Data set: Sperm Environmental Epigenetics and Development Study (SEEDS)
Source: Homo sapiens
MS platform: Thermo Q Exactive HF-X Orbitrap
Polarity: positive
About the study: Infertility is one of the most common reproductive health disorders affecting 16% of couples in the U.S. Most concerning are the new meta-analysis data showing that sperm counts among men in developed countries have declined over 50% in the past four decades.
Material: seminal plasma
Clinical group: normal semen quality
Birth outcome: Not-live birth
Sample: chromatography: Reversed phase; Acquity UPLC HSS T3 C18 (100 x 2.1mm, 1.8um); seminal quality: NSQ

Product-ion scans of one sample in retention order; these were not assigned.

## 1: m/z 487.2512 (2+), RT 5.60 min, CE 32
strong (>30%): 72.081 186.124 214.120 760.388
medium (5-30%): 127.086 141.103 169.098 201.125 203.166 229.117 532.271 661.308 761.383 870.430

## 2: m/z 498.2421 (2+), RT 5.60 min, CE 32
strong (>30%): 72.081 84.045 86.097 110.071 129.102 185.165
medium (5-30%): 84.081 101.071 102.055 130.050 147.077 498.241 524.266 524.598

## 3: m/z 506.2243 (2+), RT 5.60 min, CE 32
strong (>30%): 72.081 84.044 84.081 86.096 110.072 129.102 201.124 644.297
medium (5-30%): 88.039 185.166 347.167 368.178 462.297 644.788

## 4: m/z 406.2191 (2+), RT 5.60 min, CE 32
strong (>30%): 86.096 110.071 201.124
medium (5-30%): 72.081 84.080 87.055 88.039 129.102 209.142 237.134 279.133 352.162 532.267 583.324

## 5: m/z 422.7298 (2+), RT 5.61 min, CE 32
strong (>30%): 72.081 186.124 631.341
medium (5-30%): 88.039 127.087 141.102 169.097 201.124 214.119 229.119 287.134 403.230 532.274 632.344

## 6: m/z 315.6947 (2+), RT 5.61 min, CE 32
strong (>30%): 72.081 84.045 84.081 86.096 129.102 196.145 197.128 240.134 306.689
medium (5-30%): 102.055 129.068 132.102 307.191 403.231

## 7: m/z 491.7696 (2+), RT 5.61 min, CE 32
strong (>30%): 86.096 110.071 201.123 491.769
medium (5-30%): 87.055 88.039 120.066 129.102 229.118 266.161 319.197 377.714 432.241 456.259

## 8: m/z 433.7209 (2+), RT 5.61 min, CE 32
strong (>30%): 433.721
medium (5-30%): 72.081 186.124 214.119 369.199 369.700
weak (<5%): 169.097 201.123 274.187 287.136 403.229 425.209 715.411 844.453

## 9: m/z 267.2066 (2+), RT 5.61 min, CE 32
strong (>30%): 58.694 78.469 80.817 84.081 120.081 121.123 147.631 156.145 249.690

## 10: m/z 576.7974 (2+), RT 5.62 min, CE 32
strong (>30%): 84.045 84.081 86.097 110.071 129.103 532.794 554.804 555.300
medium (5-30%): 101.072 130.049 136.076 515.276 533.295 561.272

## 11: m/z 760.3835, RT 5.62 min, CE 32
strong (>30%): 72.081 84.045 110.072 129.103 201.125 229.117 235.910 239.154 241.126 532.267 682.070 760.374
medium (5-30%): 84.081

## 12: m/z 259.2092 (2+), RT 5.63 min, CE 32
strong (>30%): 112.112 250.696 259.211
medium (5-30%): 58.065 84.081 85.028 98.097 144.626 213.162 251.198 389.279 460.353
weak (<5%): 81.070 219.162
